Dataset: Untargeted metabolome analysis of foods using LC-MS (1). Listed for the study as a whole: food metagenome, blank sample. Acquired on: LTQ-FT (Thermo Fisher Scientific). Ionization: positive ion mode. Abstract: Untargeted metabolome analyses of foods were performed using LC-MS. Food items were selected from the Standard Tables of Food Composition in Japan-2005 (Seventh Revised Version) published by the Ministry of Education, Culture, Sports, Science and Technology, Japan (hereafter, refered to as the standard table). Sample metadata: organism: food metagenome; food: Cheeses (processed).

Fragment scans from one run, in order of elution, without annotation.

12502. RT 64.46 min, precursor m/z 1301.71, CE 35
Ion m/z: 810.3013; 819.1824; 846.3329; 865.1597; 940.0001; 965.1954; 971.1136; 978.0355; 989.7122; 1015.9038; 1020.6818; 1023.0591; 1032.5486; 1096.7839; 1107.2769; 1111.6097; 1215.0282; 1224.2612; 1233.3485; 1234.5979; 1240.4917; 1241.5369
Abund: 24; 13; 27; 16; 23; 23; 48; 16; 23; 40; 22; 21; 100; 46; 11; 29; 24; 53; 36; 71; 32; 19

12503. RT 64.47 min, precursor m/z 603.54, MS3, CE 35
Ion m/z: 195.5858; 209.4602; 237.4201; 247.2087; 265.3886; 283.4270; 302.2814; 321.2876; 339.4992; 417.8472; 437.4529; 529.7191
Abund: 14; 11; 9; 5; 100; 15; 5; 16; 6; 9; 15; 5

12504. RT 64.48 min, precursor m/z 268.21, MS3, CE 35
Ion m/z: 212.1020; 252.1049
Abund: 100; 6

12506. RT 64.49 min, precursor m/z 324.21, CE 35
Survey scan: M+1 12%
Ion m/z: 212.1405; 268.1346
Abund: 3; 100

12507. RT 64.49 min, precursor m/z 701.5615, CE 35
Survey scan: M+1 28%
Ion m/z: 337.2977; 337.9810; 359.2091; 362.1892; 364.3707; 365.3264; 377.4380; 415.3837; 444.2280; 468.5478; 484.8193; 560.5880; 613.6325; 626.8581; 642.4683; 655.2205; 663.7326; 665.1243; 667.3532; 683.9830; 684.5972
Abund: 10; 9; 19; 5; 100; 10; 14; 4; 10; 6; 5; 9; 11; 7; 11; 13; 25; 3; 32; 45; 4

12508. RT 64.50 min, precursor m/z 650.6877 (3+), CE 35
Ion m/z: 318.3992; 568.9280; 632.7040; 751.9349; 768.4730; 788.1821; 817.0655; 817.7990; 852.4697; 853.1189; 1798.5813; 1823.5353; 1846.4679; 1862.1594; 1865.9679; 1897.0652; 1915.1642; 1925.0203; 1925.7711; 1931.0258; 1944.3704; 1946.6154
Abund: 5; 23; 12; 4; 4; 3; 24; 17; 77; 49; 63; 10; 13; 5; 42; 6; 4; 100; 5; 8; 3; 33

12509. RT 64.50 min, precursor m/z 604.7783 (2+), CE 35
Ion m/z: 303.9431; 375.0454; 403.1144; 474.1937; 491.3527; 506.7275; 531.4137; 558.3099; 560.5055; 587.1467; 596.2542; 635.1927; 661.7867; 717.9290; 735.3939; 774.4349; 783.5266; 806.4860; 944.0784; 965.6013; 1043.0819; 1043.7120
Abund: 6; 25; 89; 37; 11; 8; 6; 5; 6; 25; 17; 13; 17; 7; 50; 6; 7; 100; 16; 6; 33; 7

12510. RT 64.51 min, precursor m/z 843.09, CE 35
Ion m/z: 420.1326; 461.0207; 496.3295; 512.4371; 518.8854; 530.6838; 536.3401; 614.3008; 639.7675; 647.4113; 656.5740; 709.0345; 723.3221; 726.0341; 730.7183; 755.3124; 776.9878; 784.9044; 804.1865; 824.6376; 825.7901
Abund: 7; 17; 14; 14; 30; 20; 11; 5; 29; 7; 45; 40; 33; 12; 4; 32; 34; 32; 31; 100; 7

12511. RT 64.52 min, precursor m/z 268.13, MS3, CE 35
Ion m/z: 212.1105; 240.1465; 252.0191
Abund: 100; 3; 4

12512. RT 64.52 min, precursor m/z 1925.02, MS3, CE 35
Ion m/z: 1681.9717; 1776.4404; 1789.3645; 1791.3831; 1819.0635; 1829.5535; 1837.4031; 1850.5396; 1862.8042; 1865.0940; 1870.4478; 1871.2166; 1872.5068; 1881.0652; 1885.2197; 1887.5305; 1892.7791; 1895.3406; 1902.7166; 1912.0730; 1919.4841; 1921.0979
Abund: 9; 12; 13; 15; 12; 7; 58; 8; 10; 100; 56; 21; 10; 9; 7; 16; 9; 7; 9; 11; 28; 36

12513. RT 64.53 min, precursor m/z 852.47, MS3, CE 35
Ion m/z: 542.2331; 582.4839; 602.4695; 621.0394; 641.6676; 665.4465; 694.8737; 695.5307; 722.4818; 768.6127; 769.9659; 787.1564; 787.8008
Abund: 18; 15; 6; 16; 4; 11; 100; 12; 6; 96; 15; 35; 20

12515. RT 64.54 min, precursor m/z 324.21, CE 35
Ion m/z: 212.1874; 268.1617
Abund: 4; 100

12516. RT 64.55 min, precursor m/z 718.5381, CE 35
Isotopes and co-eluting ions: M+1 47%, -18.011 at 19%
Ion m/z: 258.9209; 411.3979; 442.2603; 577.5777; 578.5532; 588.3464; 604.2394; 606.4284; 639.3893; 646.3997; 660.7794; 664.3655; 675.0275
Abund: 3; 3; 2; 74; 100; 3; 3; 3; 4; 3; 6; 3; 5

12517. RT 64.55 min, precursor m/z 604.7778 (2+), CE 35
Ion m/z: 245.1224; 310.3492; 357.2657; 375.2919; 376.5256; 403.2275; 474.1204; 500.5340; 502.4498; 522.4017; 546.3109; 570.2863; 586.5179; 587.3228; 597.2561; 641.3925; 685.3260; 689.9370; 735.4138; 806.4680; 1015.6058; 1043.3406
Abund: 6; 11; 5; 10; 4; 71; 56; 5; 5; 4; 5; 6; 9; 10; 11; 16; 7; 4; 77; 100; 7; 37

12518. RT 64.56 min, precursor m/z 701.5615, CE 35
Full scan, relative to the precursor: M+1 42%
Ion m/z: 364.2922; 624.1412; 673.0476; 682.5792; 683.6937; 684.4057; 692.9803
Abund: 32; 19; 17; 19; 100; 58; 31

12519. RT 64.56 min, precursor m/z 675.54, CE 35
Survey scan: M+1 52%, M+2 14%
Ion m/z: 419.4596; 427.3672; 447.1538; 505.0756; 523.6917; 534.3004; 549.7559; 576.8676; 588.4539; 592.6210; 598.4534; 601.4005; 620.5068; 627.1984; 633.9534; 637.1334; 639.0283; 640.3370; 643.0457; 657.3825; 658.4305; 659.3776
Abund: 8; 9; 8; 33; 15; 13; 18; 8; 5; 18; 33; 12; 32; 8; 11; 13; 18; 14; 12; 100; 45; 55

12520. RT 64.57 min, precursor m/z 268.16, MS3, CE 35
Ion m/z: 212.0606; 252.1800
Abund: 100; 7

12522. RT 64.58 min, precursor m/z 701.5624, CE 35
Ion m/z: 244.0815; 317.0188; 327.2075; 328.3646; 337.3444; 338.2311; 341.1923; 362.2601; 363.3188; 364.4050; 365.4257; 461.5332; 500.8022; 550.3050; 570.6419; 627.5170; 665.3042; 683.4338; 684.1924
Abund: 27; 19; 9; 12; 23; 11; 7; 27; 29; 100; 97; 17; 16; 22; 37; 21; 7; 41; 26

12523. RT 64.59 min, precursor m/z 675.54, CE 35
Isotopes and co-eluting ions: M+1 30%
Ion m/z: 252.9288; 401.1219; 469.3618; 574.8929; 589.8621; 657.4777; 658.6794
Abund: 19; 59; 96; 8; 29; 100; 24

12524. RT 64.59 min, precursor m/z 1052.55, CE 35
Ion m/z: 387.0420; 425.2654; 491.2698; 562.3734; 584.7444; 641.0800; 687.3337; 727.3602; 735.4886; 740.8403; 788.4609; 806.3485; 808.7593; 828.3431; 859.4868; 869.5543; 887.5044; 965.4604; 983.4132; 991.7805; 1017.9340; 1036.0376
Abund: 3; 4; 18; 14; 2; 3; 4; 3; 100; 8; 22; 26; 3; 5; 5; 2; 31; 12; 11; 6; 3; 8

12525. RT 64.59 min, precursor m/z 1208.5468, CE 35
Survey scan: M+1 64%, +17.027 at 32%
Ion m/z: 349.7430; 625.2279; 653.1938; 864.5164; 930.8607; 1092.5277; 1120.2927; 1155.4692; 1170.4900; 1175.9050; 1190.4481
Abund: 11; 9; 11; 18; 14; 11; 46; 16; 100; 27; 22

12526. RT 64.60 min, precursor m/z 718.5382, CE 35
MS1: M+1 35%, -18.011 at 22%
Ion m/z: 569.2457; 577.4996; 578.6171; 649.5589; 651.9608; 655.3643; 661.9459; 663.6202; 678.9037; 685.8326
Abund: 4; 84; 100; 3; 3; 7; 2; 5; 2; 7

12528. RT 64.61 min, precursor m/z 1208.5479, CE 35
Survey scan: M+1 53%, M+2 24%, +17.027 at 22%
Ion m/z: 624.5270; 735.0386; 901.4215; 933.0101; 991.1080; 1033.4113; 1095.6970; 1159.8667; 1167.8145; 1190.4780; 1193.8513
Abund: 28; 38; 95; 41; 10; 32; 76; 95; 100; 30; 72

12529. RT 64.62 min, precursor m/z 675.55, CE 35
Ion m/z: 271.0469; 283.1716; 299.1437; 326.2949; 352.2800; 454.1117; 469.0668; 474.4598; 477.5251; 536.1486; 540.8734; 544.0523; 558.2290; 582.5318; 604.3193; 608.1225; 616.5688; 639.1432; 657.5363; 658.6116; 659.2509; 669.7570
Abund: 40; 21; 13; 13; 11; 17; 15; 23; 14; 27; 26; 97; 18; 11; 42; 13; 100; 50; 98; 43; 25; 22

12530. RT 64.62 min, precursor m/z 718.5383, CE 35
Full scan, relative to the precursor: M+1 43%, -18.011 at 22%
Ion m/z: 539.1893; 577.5172; 578.6406; 587.7552; 621.4567; 697.9639; 701.6418
Abund: 3; 82; 100; 2; 3; 3; 2

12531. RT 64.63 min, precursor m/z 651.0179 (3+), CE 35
Ion m/z: 183.9350; 247.0745; 318.2499; 545.1865; 568.8179; 569.5851; 594.6752; 735.0577; 817.2795; 818.0709; 852.5557; 853.2177; 902.5818; 1816.9073; 1851.2799; 1855.4769; 1892.0172; 1910.5221; 1936.2347; 1948.7716; 1949.7333; 1950.6863
Abund: 4; 7; 4; 7; 26; 6; 5; 8; 97; 9; 100; 87; 8; 9; 36; 10; 5; 16; 36; 19; 16; 19

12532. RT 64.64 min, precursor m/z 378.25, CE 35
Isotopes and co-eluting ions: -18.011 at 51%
Ion m/z: 119.1349; 119.9329; 133.1482; 141.1677; 165.0277; 179.0450; 187.0004; 207.0336; 216.0521; 228.9578; 247.1097; 251.1469; 273.1761; 279.2927; 288.3258; 315.3727; 318.0402; 321.4000; 332.2438; 343.0846; 360.0925; 361.0407
Abund: 12; 16; 20; 18; 23; 11; 26; 14; 11; 28; 21; 17; 18; 10; 12; 15; 15; 20; 22; 31; 100; 86

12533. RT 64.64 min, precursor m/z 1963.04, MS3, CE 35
Ion m/z: 1877.7808; 1894.4885; 1901.9758; 1911.2683; 1938.0449; 1945.4021; 1949.3579; 1956.4094; 1957.2783; 1961.4470
Abund: 4; 3; 4; 18; 7; 2; 5; 100; 12; 4

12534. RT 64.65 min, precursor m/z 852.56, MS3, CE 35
Ion m/z: 592.0286; 624.7068; 629.6492; 641.2388; 656.4973; 657.7823; 665.6306; 695.0485; 712.5070; 714.4515; 722.5640; 768.7343; 769.5204; 778.0451; 787.5571; 788.4106; 796.1984; 797.1511; 829.5798; 835.7342; 843.0372; 844.1547
Abund: 21; 21; 27; 44; 19; 17; 21; 46; 12; 20; 26; 92; 13; 28; 100; 21; 27; 17; 23; 27; 14; 60

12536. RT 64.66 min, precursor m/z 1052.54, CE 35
Ion m/z: 345.7803; 471.2212; 491.4574; 514.4933; 542.5731; 562.1400; 570.0142; 570.6393; 613.4246; 641.3881; 643.5980; 717.7869; 735.4866; 743.4480; 788.4716; 806.4146; 869.4127; 887.5234; 920.6012; 928.5194; 1020.4037; 1034.8728
Abund: 3; 12; 16; 2; 3; 5; 9; 6; 2; 5; 8; 5; 100; 2; 14; 19; 5; 47; 2; 8; 14; 6
